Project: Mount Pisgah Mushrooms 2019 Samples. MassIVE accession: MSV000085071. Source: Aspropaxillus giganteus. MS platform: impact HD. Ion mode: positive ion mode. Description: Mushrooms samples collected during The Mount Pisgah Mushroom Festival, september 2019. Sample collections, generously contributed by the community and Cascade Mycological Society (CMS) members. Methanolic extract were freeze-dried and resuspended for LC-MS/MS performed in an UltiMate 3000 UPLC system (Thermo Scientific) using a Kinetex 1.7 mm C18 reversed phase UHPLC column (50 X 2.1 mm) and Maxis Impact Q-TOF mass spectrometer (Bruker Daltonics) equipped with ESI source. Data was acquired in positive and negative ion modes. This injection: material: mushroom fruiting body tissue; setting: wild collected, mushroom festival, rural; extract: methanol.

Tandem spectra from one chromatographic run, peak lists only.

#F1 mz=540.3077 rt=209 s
                m/z  relative abundance
            437.241                 999
            496.317                 663
            438.245                 280
            498.330                 219
            127.006                 209
            497.321                 203
            419.230                 108
            145.019                 104
            185.077                  98
            293.198                  85
            439.243                  73
            481.232                  62
            494.302                  54
            453.237                  54
            211.114                  52
            499.335                  48
            421.244                  46
            186.084                  42

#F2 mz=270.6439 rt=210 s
                m/z  relative abundance
            127.006                 999
            186.085                 517
            171.001                 460
            230.078                 335
            185.078                 196
            151.088                 190
            152.988                 140
            145.076                  99
            249.126                  99
            163.089                  97
            151.008                  86
            159.094                  80
            165.025                  76
            124.991                  73
            109.073                  65
             93.040                  64
            133.075                  63
            177.105                  63

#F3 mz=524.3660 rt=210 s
                m/z  relative abundance
            421.245                 999
            421.300                 713
            480.375                 711
            185.077                 355
            422.249                 277
            480.321                 276
            481.378                 213
            422.303                 210
            113.043                 184
            127.006                 182
            186.084                 177
            403.235                 116
            419.230                 107
             95.030                 102
            230.078                  97
            478.305                  95
            481.326                  87
            389.271                  86

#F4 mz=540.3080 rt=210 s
                m/z  relative abundance
            437.241                 999
            498.332                 680
            496.317                 625
            127.006                 352
            438.245                 284
            497.320                 194
            421.246                 164
            499.336                 152
            145.019                 144
            185.077                 103
            293.199                  84
            249.127                  83
            419.229                  83
            439.243                  79
            494.304                  75
            186.085                  74
            211.114                  73
            321.152                  70

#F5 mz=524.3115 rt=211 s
                m/z  relative abundance
            480.321                 999
            421.246                 985
            403.234                 391
            481.324                 286
            422.249                 279
            209.092                 261
            185.078                 257
            127.006                 243
            186.085                 143
            145.019                 110
            421.300                 105
            404.237                 103
            480.375                  82
            230.079                  80
            482.322                  79
            423.246                  76
            419.230                  61
            385.223                  52

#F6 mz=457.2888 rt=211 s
                m/z  relative abundance
            265.144                 999
            130.024                 932
            457.288                 799
            173.074                 789
            186.089                 778
            237.148                 649
            331.216                 584
            255.158                 571
            283.155                 569
            148.036                 569
            247.133                 536
            249.148                 446
            267.159                 419
            269.174                 419
            185.077                 404
            455.254                 391
            195.097                 387
            157.078                 377

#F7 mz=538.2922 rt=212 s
                m/z  relative abundance
            494.301                 999
            417.214                 943
            437.241                 374
            496.314                 366
            495.304                 339
            184.070                 330
            418.217                 269
            127.006                 194
            186.085                 167
            261.127                 138
            145.019                 134
            230.079                 116
            260.119                 105
            498.332                 102
            399.203                 100
            185.076                  97
            476.289                  92
            419.220                  86

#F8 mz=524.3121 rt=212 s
                m/z  relative abundance
            421.246                 999
            480.321                 967
            403.234                 371
            481.324                 297
            422.249                 273
            209.092                 269
            127.006                 204
            185.077                 121
            404.238                 109
            145.018                  87
            482.322                  78
            423.247                  77
            186.085                  63
            385.224                  51
            419.229                  51
            210.095                  41
            277.202                  39
            437.241                  36

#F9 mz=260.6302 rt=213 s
                m/z  relative abundance
            185.077                 999
            125.998                 553
            127.006                 478
            235.116                 418
            170.053                 409
            177.106                 372
            107.020                 286
            186.084                 259
            229.070                 204
            171.000                 152
            121.038                 152
            230.078                 117
            171.094                 102
            151.980                 101
            124.990                  82
            189.107                  70
            249.132                  69
            152.988                  67

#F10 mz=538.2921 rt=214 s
                m/z  relative abundance
            494.301                 999
            417.214                 748
            435.225                 433
            492.288                 399
            184.070                 362
            495.304                 333
            127.006                 316
            185.077                 298
            186.085                 278
            496.314                 261
            433.209                 254
            418.217                 220
            437.240                 219
            145.019                 175
            230.079                 171
            498.332                 146
            436.229                 128
            493.290                 122

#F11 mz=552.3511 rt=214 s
                m/z  relative abundance
            512.346                 999
            451.257                 829
            185.077                 458
            127.006                 450
            510.328                 413
            510.299                 411
            184.053                 272
            421.245                 249
            498.316                 220
            223.108                 210
            202.082                 207
            186.085                 205
            480.307                 192
            452.260                 188
            452.311                 168
            198.103                 145
            513.350                 140
            246.075                 140

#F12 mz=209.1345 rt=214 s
                m/z  relative abundance
            151.088                 999
            133.077                 105
            109.073                 104
            107.057                  97
            105.040                  93
            131.061                  82
             91.023                  81
            109.036                  78
            152.092                  70
            123.053                  67
            123.090                  58
             79.020                  55
            119.058                  55
             81.036                  52
            147.057                  52
            135.056                  50
            121.038                  50
            191.121                  50

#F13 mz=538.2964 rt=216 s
                m/z  relative abundance
            435.225                 999
            494.301                 900
            496.316                 828
            437.241                 758
            492.300                 365
            185.077                 354
            127.006                 329
            495.305                 293
            436.229                 275
            478.306                 249
            419.230                 231
            497.319                 196
            293.199                 188
            438.245                 183
            145.019                 182
            498.330                 169
            493.303                 122
            186.085                 120

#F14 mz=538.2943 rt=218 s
                m/z  relative abundance
            494.302                 999
            435.226                 907
            496.316                 586
            185.078                 480
            437.239                 406
            127.006                 384
            495.305                 342
            496.370                 259
            436.228                 250
            437.295                 244
            145.019                 237
            498.331                 225
            492.294                 217
            186.084                 178
            417.214                 159
            497.320                 139
            182.072                 129
            297.114                 113

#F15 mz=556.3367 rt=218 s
                m/z  relative abundance
            512.348                 999
            554.341                 682
            185.078                 525
            510.333                 499
            451.257                 379
            127.006                 326
            513.351                 303
            186.085                 228
            508.335                 211
            198.104                 170
            182.071                 164
            154.111                 153
            511.337                 139
            435.261                 134
            293.199                 130
            419.229                 126
            514.349                  92
            228.080                  89

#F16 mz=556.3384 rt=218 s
                m/z  relative abundance
            512.348                 999
            185.078                 799
            127.006                 363
            513.351                 320
            510.334                 261
            186.084                 252
            451.257                 243
            554.341                 193
            435.261                 144
            198.104                 118
            514.350                  91
            293.199                  78
            154.110                  73
            419.230                  69
            511.336                  69
            452.260                  66
            508.335                  55
            436.265                  49

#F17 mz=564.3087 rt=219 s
                m/z  relative abundance
            185.077                 999
            186.085                 979
            184.070                 706
            230.079                 699
            522.332                 579
            319.216                 426
            520.317                 319
            127.006                 227
            158.094                 205
            293.198                 149
            523.337                 143
            233.137                 138
            199.094                 125
            521.319                 123
            504.322                 120
            187.087                 119
            445.246                 111
            561.356                 101

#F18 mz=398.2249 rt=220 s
                m/z  relative abundance
            212.146                 999
            112.047                 769
            268.176                 441
            398.226                 283
            284.171                 205
            380.271                 176
            213.149                 138
             98.067                 129
            182.132                  94
            114.064                  92
            250.165                  83
            125.069                  81
            269.179                  79
            396.267                  76
            279.064                  68
            184.148                  68
            224.146                  62
             70.031                  60

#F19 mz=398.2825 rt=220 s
                m/z  relative abundance
            398.283                 999
            212.146                 600
            112.047                 560
            268.176                 294
            380.272                 117
             98.067                  99
            284.171                  98
            125.069                  86
            213.149                  73
            250.165                  68
            254.161                  65
            196.150                  59
            182.133                  58
            269.180                  56
            396.266                  54
            210.166                  52
            114.064                  51
            113.051                  44

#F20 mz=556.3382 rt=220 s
                m/z  relative abundance
            512.345                 999
            512.318                 796
            154.110                 532
            198.104                 485
            185.077                 370
            127.006                 354
            510.333                 346
            513.349                 327
            513.318                 280
            451.257                 243
            435.262                 194
            186.085                 181
            494.302                 156
            554.341                 147
             95.030                 126
            511.334                 107
            371.260                 105
            514.348                  98

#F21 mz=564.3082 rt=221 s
                m/z  relative abundance
            184.070                 999
            522.333                 806
            185.077                 594
            186.085                 585
            319.216                 581
            230.078                 436
            523.336                 210
            127.006                 198
            504.322                 163
            199.094                 155
            432.292                 129
            212.103                 122
            136.037                 117
            520.317                 108
            445.247                 103
            320.219                  98
            562.320                  85
            205.140                  69

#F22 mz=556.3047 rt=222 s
                m/z  relative abundance
            451.257                 999
            510.332                 765
            512.314                 497
            154.110                 370
            198.104                 279
            452.261                 260
            511.335                 222
            495.249                 188
            185.078                 176
            556.304                 173
            513.317                 169
            127.006                 141
            494.300                 113
             95.030                  95
            453.257                  89
            186.084                  87
            371.261                  86
            293.199                  79

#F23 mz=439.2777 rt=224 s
                m/z  relative abundance
            249.147                 999
            421.266                 775
            157.077                 758
            265.144                 640
            437.262                 616
            270.155                 610
            439.277                 610
            353.202                 602
            198.166                 591
            185.077                 527
            197.113                 509
            173.074                 501
            381.197                 495
            335.190                 494
            247.131                 486
            159.093                 461
            195.097                 445
            307.142                 443

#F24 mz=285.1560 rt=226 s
                m/z  relative abundance
            127.006                 999
            137.034                 564
            135.055                 554
            186.085                 376
            185.078                 288
            125.998                 225
            191.123                 220
            205.140                 191
            277.166                 139
            170.053                 137
            140.118                 119
            149.072                 113
            161.073                  86
            230.079                  82
            109.036                  79
            107.056                  79
            128.008                  78
            179.122                  74

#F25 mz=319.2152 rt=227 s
                m/z  relative abundance
            135.055                 999
            177.106                 525
            319.216                 200
            161.073                 144
            136.058                  88
            191.123                  74
            149.071                  69
            178.109                  61
            277.167                  46
            164.085                  43
            123.054                  40
            263.150                  39
            179.122                  38
            127.006                  34
            148.063                  34
            190.115                  32
             95.055                  31
            105.041                  30

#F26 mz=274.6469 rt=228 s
                m/z  relative abundance
            127.006                 999
            135.055                 913
            185.077                 617
            191.123                 572
            186.084                 441
            125.998                 396
            170.053                 284
            205.141                 260
            149.072                 226
            177.106                 176
            179.122                 152
            230.079                 137
            229.070                 123
            163.089                 122
            133.077                 115
             93.039                 109
            119.058                 105
            161.074                 104

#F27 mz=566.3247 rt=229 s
                m/z  relative abundance
            319.216                 999
            522.333                 972
            184.070                 599
            230.079                 547
            186.085                 365
            185.077                 364
            199.095                 350
            504.322                 339
            523.336                 312
            212.103                 244
            320.219                 241
            445.247                 148
            127.006                 132
            505.326                 125
            524.336                  89
            222.179                  80
            231.082                  72
            166.112                  67

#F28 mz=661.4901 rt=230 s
                m/z  relative abundance
            155.083                 999
            173.096                 654
            277.203                 521
            295.214                 373
            195.118                 181
            109.073                 138
            278.206                 109
            156.087                  96
            213.130                  76
            296.218                  75
            171.080                  70
            149.109                  66
            174.099                  65
            259.191                  57
            125.069                  49
            313.226                  49
            189.091                  45
            249.206                  42

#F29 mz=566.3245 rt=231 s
                m/z  relative abundance
            319.216                 999
            522.333                 838
            230.079                 720
            184.070                 649
            186.085                 422
            199.094                 421
            504.322                 342
            523.337                 284
            185.077                 284
            212.103                 262
            320.219                 224
            222.179                 163
            127.006                 141
            445.247                 136
            505.326                 118
            255.161                 106
            231.082                  89
            524.336                  83

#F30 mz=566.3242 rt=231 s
                m/z  relative abundance
            319.215                 999
            522.333                 901
            184.069                 713
            230.079                 705
            186.085                 467
            199.094                 467
            504.322                 407
            523.337                 332
            185.076                 331
            212.104                 282
            320.219                 247
            222.179                 168
            127.006                 150
            505.326                 139
            445.246                 139
            255.161                 119
            524.335                 104
            235.153                  99

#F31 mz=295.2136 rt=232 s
                m/z  relative abundance
            151.087                 999
            293.199                 785
            119.058                 683
            105.040                 568
             95.019                 510
            163.090                 509
             95.056                 506
             93.040                 503
            109.072                 493
             91.024                 460
            131.059                 432
            137.071                 430
            109.037                 429
            107.057                 423
            133.076                 399
             81.038                 375
            145.077                 348
            149.072                 335

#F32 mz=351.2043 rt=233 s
                m/z  relative abundance
            351.203                 999
            127.006                 546
            185.077                 345
            186.087                 213
            133.075                 186
            349.190                 173
            159.095                 158
            121.074                 154
             93.040                 152
            143.061                 145
            105.040                 142
            107.056                 119
            130.041                 114
            170.053                 113
            171.095                 113
            119.059                 108
            135.055                 106
            197.112                  99

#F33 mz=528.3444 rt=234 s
                m/z  relative abundance
            484.353                 999
            127.006                 508
            145.019                 340
            485.356                 302
            425.278                 140
            407.266                  95
            111.027                  81
            486.354                  81
            186.085                  50
            185.077                  44
            426.280                  43
            128.009                  37
            482.330                  36
            481.324                  34
            422.249                  34
            146.021                  27
            129.002                  25
            526.275                  23

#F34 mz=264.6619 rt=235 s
                m/z  relative abundance
            127.006                 999
            186.085                 541
            120.054                 267
            230.079                 238
            130.039                 212
             95.055                  91
            166.064                  82
            128.009                  77
            187.089                  59
             99.992                  52
            119.058                  52
            109.073                  52
             81.038                  51
            135.057                  50
            105.041                  49
            189.108                  46
            185.076                  42
            161.110                  40

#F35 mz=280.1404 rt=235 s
                m/z  relative abundance
            244.117                 999
            202.104                 553
            122.033                 289
            226.106                 189
            220.115                 174
            245.121                 147
            200.087                 140
            185.075                 122
            146.035                 102
            164.048                  95
            134.034                  84
            203.106                  66
            110.031                  54
            201.094                  52
            130.039                  41
            157.078                  39
            127.006                  36
            192.118                  36

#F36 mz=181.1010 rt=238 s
                m/z  relative abundance
            125.034                 999
             91.023                 552
            111.015                 529
            135.055                 396
            105.041                 370
             97.036                 332
            135.091                 289
            107.056                 284
             93.038                 247
             95.018                 236
            130.051                 215
            181.101                 203
             77.006                 190
            138.043                 183
             79.021                 147
             81.036                 144
            120.054                 131
            109.035                 125

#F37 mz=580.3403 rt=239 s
                m/z  relative abundance
            319.216                 999
            184.070                 912
            230.079                 902
            186.085                 423
            504.322                 349
            320.219                 225
            185.074                 145
            505.326                 125
            127.006                 112
            231.082                 104
            536.349                  92
            445.246                  80
            187.089                  43
            205.140                  41
            321.223                  39
            232.076                  36
            537.351                  35
            177.106                  31

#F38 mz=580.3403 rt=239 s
                m/z  relative abundance
            319.216                 999
            184.069                 858
            230.079                 791
            186.085                 417
            504.322                 321
            320.218                 231
            185.075                 125
            127.006                 116
            231.082                 112
            536.350                 104
            505.324                  93
            445.246                  79
            177.106                  49
            187.087                  49
            537.350                  47
            321.224                  39
            353.220                  39
            506.322                  36

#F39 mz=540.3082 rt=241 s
                m/z  relative abundance
            198.104                 999
            154.110                 463
            373.277                 310
             95.030                 219
            432.352                 113
            199.107                 102
            374.280                  85
            139.025                  57
            155.113                  56
            496.352                  49
            127.006                  42
            433.357                  38
            185.077                  32
            540.308                  30
            111.027                  28
            355.265                  25
            498.334                  24

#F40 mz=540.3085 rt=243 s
                m/z  relative abundance
            198.104                 999
            154.110                 597
            373.276                 319
            496.352                 301
             95.030                 264
            127.006                 226
            199.107                 115
            432.353                 106
            497.355                  97
            374.280                  79
            540.311                  77
            185.077                  67
            111.027                  62
            155.114                  58
            498.336                  58
            139.025                  56
            186.085                  50
            538.333                  45

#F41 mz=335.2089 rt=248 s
                m/z  relative abundance
            185.077                 999
            335.208                 388
            125.998                 299
            127.006                 238
            317.198                 218
            186.083                 172
            170.052                 154
            229.070                 116
            186.128                  66
            251.128                  61
            333.162                  54
            230.079                  54
            105.041                  51
            151.979                  47
            124.990                  45
            131.060                  42
             91.022                  40
            191.086                  38

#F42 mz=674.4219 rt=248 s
                m/z  relative abundance
            185.078                 999
            630.431                 315
            674.422                 270
            230.079                 250
            186.083                 207
            631.434                 143
            229.071                 101
            612.420                  43
            187.075                  42
            632.433                  41
            367.237                  35
            231.081                  30
            127.006                  29
            125.998                  22
            613.422                  20

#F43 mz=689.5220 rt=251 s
                m/z  relative abundance
            227.147                 999
            381.217                 526
            367.237                 476
            345.169                 287
            277.203                 268
            195.119                 231
            349.188                 161
            295.215                 148
            228.150                 145
            293.198                 144
            155.119                 142
            177.105                 110
            368.241                 105
            155.083                  96
            159.094                  94
            209.134                  94
            185.077                  94
            351.206                  92

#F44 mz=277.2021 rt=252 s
                m/z  relative abundance
            275.263                 999
            105.041                 931
             93.039                 887
            277.202                 880
            107.057                 719
             91.023                 698
            119.058                 649
            147.092                 573
            121.074                 559
             81.038                 518
            133.075                 467
             79.021                 462
             95.056                 350
            135.091                 331
            163.089                 320
            145.077                 290
            131.059                 281
            117.042                 281

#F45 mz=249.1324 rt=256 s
                m/z  relative abundance
            137.034                 999
             81.038                 194
            109.036                 137
            138.038                 100
            107.057                  59
            151.051                  51
            105.040                  50
            119.058                  49
             79.022                  48
             91.023                  44
            135.055                  42
            125.033                  42
            161.073                  40
             95.055                  30
            147.056                  29
            157.077                  27
            133.076                  27
            143.060                  25

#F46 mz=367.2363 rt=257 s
                m/z  relative abundance
            367.236                 999
            365.220                 223
            142.098                  34
            173.074                  29
            345.185                  23
            145.076                  21
            151.086                  18
            224.147                  17
            365.152                  17
            166.102                  17
            275.186                  17
            135.053                  16
            127.006                  16
             95.057                  16
            185.075                  16
            327.174                  16
            222.130                  16
            209.093                  15

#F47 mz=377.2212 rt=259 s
                m/z  relative abundance
            375.292                 999
            334.191                 228
            359.208                 180
            127.007                 176
            377.220                 112
            341.197                  96
            316.181                  85
            185.076                  85
            149.074                  77
            190.102                  76
             93.039                  72
            133.076                  72
             84.012                  69
            293.199                  66
            151.086                  64
            120.054                  63
            191.120                  62
            107.058                  62

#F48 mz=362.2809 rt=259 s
                m/z  relative abundance
            155.083                 999
            109.072                 874
            173.097                 293
            125.070                 285
            107.057                 265
             95.055                 229
             97.072                 204
            133.075                 204
             93.040                 200
            277.203                 198
             83.054                 194
            119.059                 173
            313.169                 164
            147.092                 150
            149.108                 149
            127.006                 144
            243.121                 135
            229.107                 130

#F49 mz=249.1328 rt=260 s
                m/z  relative abundance
            137.034                 999
             81.038                 213
            109.036                 173
             91.023                  83
            138.039                  81
             79.022                  63
            107.056                  63
            133.076                  62
            151.052                  57
            127.006                  56
            125.033                  51
            105.040                  46
            135.055                  45
            119.058                  44
             95.055                  34
            157.078                  31
            182.134                  31
            161.073                  31

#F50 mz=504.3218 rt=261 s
                m/z  relative abundance
            460.331                 999
            378.182                 402
            401.255                 359
            127.006                 336
            348.171                 326
            461.333                 323
            360.172                 259
            347.162                 180
            182.024                 128
            185.078                 124
            379.184                 102
            402.257                  95
            462.333                  92
            349.173                  72
            342.159                  70
            330.158                  64
            361.173                  63
            486.279                  53

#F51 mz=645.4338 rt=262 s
                m/z  relative abundance
            335.209                 999
            333.193                 455
            336.212                 177
            334.197                  89
            337.216                  21

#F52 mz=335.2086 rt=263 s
                m/z  relative abundance
            335.208                 999
            185.077                 876
            333.192                 224
            127.007                 216
            125.997                 199
            229.071                 169
            186.084                 157
            319.196                 121
             95.055                 107
            107.057                 104
            230.078                 103
            170.052                  88
            109.072                  84
            177.106                  82
            133.077                  78
            135.055                  78
            119.058                  75
            109.037                  70

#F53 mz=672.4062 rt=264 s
                m/z  relative abundance
            185.077                 999
            230.079                 585
            186.084                 364
            628.415                 226
            672.406                 173
            576.397                 142
            630.428                 123
            558.385                 102
            629.417                 100
            229.071                  74
            127.006                  70
            594.408                  68
            231.081                  62
            620.389                  48
            577.400                  47
            335.209                  46
            365.220                  45
            631.431                  39

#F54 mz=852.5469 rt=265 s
                m/z  relative abundance
            808.555                 999
            809.558                 515
            810.565                 288
            397.248                 282
            393.218                 130
            731.469                 106
            852.546                 103
            398.239                  89
            481.288                  87
            293.199                  86
            811.568                  83
            749.480                  69
            496.317                  62
            437.244                  61
            127.006                  55
            732.473                  48
            806.542                  44
            421.247                  38

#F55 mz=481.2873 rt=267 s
                m/z  relative abundance
            481.288                 999
            479.272                 597
            285.204                  87
            165.141                  76
            425.295                  65
            329.197                  50
            451.277                  38
            225.109                  31
            426.300                  27
             81.037                  25
            109.073                  25
            170.095                  22
             95.055                  21
            126.101                  21
            303.219                  20
            351.174                  19
            283.188                  18
            478.281                  18

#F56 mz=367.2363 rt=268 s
                m/z  relative abundance
            367.237                 999
            227.064                 687
            365.221                 603
            209.052                 299
            255.060                 158
            237.050                 154
            181.055                 146
            250.201                 101
            228.069                  86
            352.241                  67
            334.227                  56
            210.058                  44
            159.094                  39
            185.078                  38
            322.142                  38
            253.126                  38
            107.056                  38
            238.056                  38

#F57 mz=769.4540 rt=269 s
                m/z  relative abundance
            335.208                 999
            457.214                 818
            458.218                 216
            333.193                 215
            336.213                 199
            367.179                  71
            397.191                  65
            459.220                  54
            334.197                  48
            337.220                  48
            184.052                  47
            459.254                  35
            455.327                  22

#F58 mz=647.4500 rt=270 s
                m/z  relative abundance
            335.209                 999
            336.212                 200
            333.193                 126
            337.221                  59
            334.197                  27

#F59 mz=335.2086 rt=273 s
                m/z  relative abundance
            335.207                 999
            259.107                 241
            241.094                 199
            107.057                 131
             95.055                 129
            319.215                 126
            121.074                 122
            179.122                 120
            233.136                 116
            223.082                 102
            135.055                 100
            151.052                  99
            137.035                  98
            109.037                  97
            165.103                  92
            280.219                  89
            109.072                  84
            333.192                  80

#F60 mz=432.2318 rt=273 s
                m/z  relative abundance
            119.058                 999
            135.055                 709
            107.057                 286
            127.006                 108
            120.062                 104
            136.058                  65
            129.028                  64
             91.023                  52
            111.016                  37
            133.038                  35
            147.041                  33
            105.041                  27
             93.038                  26
            281.123                  22
            108.060                  22
             95.056                  22
            133.075                  21

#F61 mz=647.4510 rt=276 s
                m/z  relative abundance
            335.209                 999
            336.212                 208
            337.224                 206
            331.177                 137
            332.181                  71
            338.228                  29

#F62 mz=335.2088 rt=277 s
                m/z  relative abundance
            335.209                 999
            176.122                 337
            191.086                  91
            120.053                  49
            177.125                  33
            135.054                  28
            134.070                  27
            109.074                  20
             81.037                  19
            294.230                  18
             95.055                  17
            179.124                  17
             93.039                  16
            127.007                  15
            317.198                  15
            109.036                  15
            333.193                  13
            319.214                  13

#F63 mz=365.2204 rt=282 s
                m/z  relative abundance
            365.220                 999
            363.205                 295
            195.079                 113
            331.177                  68
            333.193                  58
            313.166                  39
            315.180                  21
            121.074                  20
             95.054                  17
            109.074                  17
            151.088                  14
            133.075                  13
            196.084                  12
            147.091                  11
            135.090                  11
            105.040                  11
             91.022                  10
            334.191                  10

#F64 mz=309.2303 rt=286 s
                m/z  relative abundance
            139.086                 999
             83.017                 158
            293.198                 149
             93.039                 106
             95.055                  87
            109.073                  79
            151.088                  77
             79.022                  58
            121.074                  57
            140.090                  50
            133.075                  47
             81.038                  47
            197.098                  42
             91.023                  41
            105.041                  40
             97.034                  39
            165.105                  35
            125.070                  33

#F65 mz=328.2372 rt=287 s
                m/z  relative abundance
            139.086                 999
            125.069                 312
             83.017                 116
            140.089                  74
             93.040                  73
             95.055                  59
            121.074                  58
             79.021                  55
            107.057                  52
            109.073                  45
            135.090                  32
             81.038                  31
             97.035                  30
            147.092                  30
            197.097                  28
            105.041                  26
            179.085                  26
            119.059                  25

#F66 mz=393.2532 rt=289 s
                m/z  relative abundance
            341.198                 999
            303.220                 574
            393.252                 554
            359.210                 483
            391.288                 470
            391.237                 331
            373.275                 311
            123.053                 240
            342.201                 231
            179.122                 182
            206.137                 165
            373.223                 151
            247.153                 111
            304.223                 106
             95.054                  91
            360.215                  88
            177.106                  87
            149.073                  79

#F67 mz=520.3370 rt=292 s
                m/z  relative abundance
            184.052                 999
            104.078                 257
            520.337                 138
            124.973                  66
            185.056                  62
             86.065                  51
            502.326                  38
            337.263                  34
            258.094                  23

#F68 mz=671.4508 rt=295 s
                m/z  relative abundance
            347.209                 999
            348.213                 212
            349.224                 187
            350.228                  31
            365.221                  25

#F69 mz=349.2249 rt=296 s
                m/z  relative abundance
            349.225                 999
            347.208                 125
            120.054                 115
            218.135                  37
            319.220                  36
            165.069                  31
            107.057                  24
            280.139                  23
            151.088                  21
            109.072                  21
            130.040                  21
             93.039                  20
            133.075                  19
            135.056                  19
            177.104                  18
            184.054                  17
            333.198                  17
            179.123                  17

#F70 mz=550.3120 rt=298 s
                m/z  relative abundance
            116.043                 999
            337.263                 478
            338.266                 117
            117.046                  72
            134.055                  71
            378.292                  45
             95.055                  22
             81.038                  22
            109.072                  21
            547.358                  21

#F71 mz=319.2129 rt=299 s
                m/z  relative abundance
            179.122                 999
            123.054                 404
            265.165                 267
            135.055                 173
            109.036                 109
            177.105                  80
            319.215                  72
            180.127                  60
            303.218                  47
            133.076                  36
            107.057                  36
            149.071                  32
            205.141                  32
             93.039                  32
            105.040                  29
            193.139                  29
            161.073                  28
             95.055                  28

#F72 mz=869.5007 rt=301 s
                m/z  relative abundance
            337.264                 999
            263.222                 580
            154.987                 459
            338.267                 239
            245.211                 200
            417.233                 144
            172.999                 127
            264.226                 120
             98.954                  60
            418.237                  37
            246.214                  37
            339.271                  33
            109.073                  32
            151.124                  27
            165.141                  27
            123.090                  26
             95.055                  25
            149.108                  24

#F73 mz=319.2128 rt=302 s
                m/z  relative abundance
            179.122                 999
            123.053                 481
            135.055                 424
            319.213                 369
            265.165                 315
            177.107                  98
            263.149                  95
            109.036                  81
            161.073                  73
            180.125                  69
            136.060                  57
            149.072                  56
            301.204                  51
            107.056                  51
            191.122                  46
            119.058                  40
            193.139                  38
            137.071                  36

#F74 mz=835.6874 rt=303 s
                m/z  relative abundance
            499.263                 999
            835.686                 354
            279.218                 274
            500.266                 260
            361.226                 217
            343.215                 138
            557.456                  75
             95.055                  71
            313.168                  65
            387.318                  65
            137.107                  55
            280.222                  53
            397.192                  48
            362.229                  45
            375.316                  45
            367.179                  43
            109.072                  40
            173.111                  38
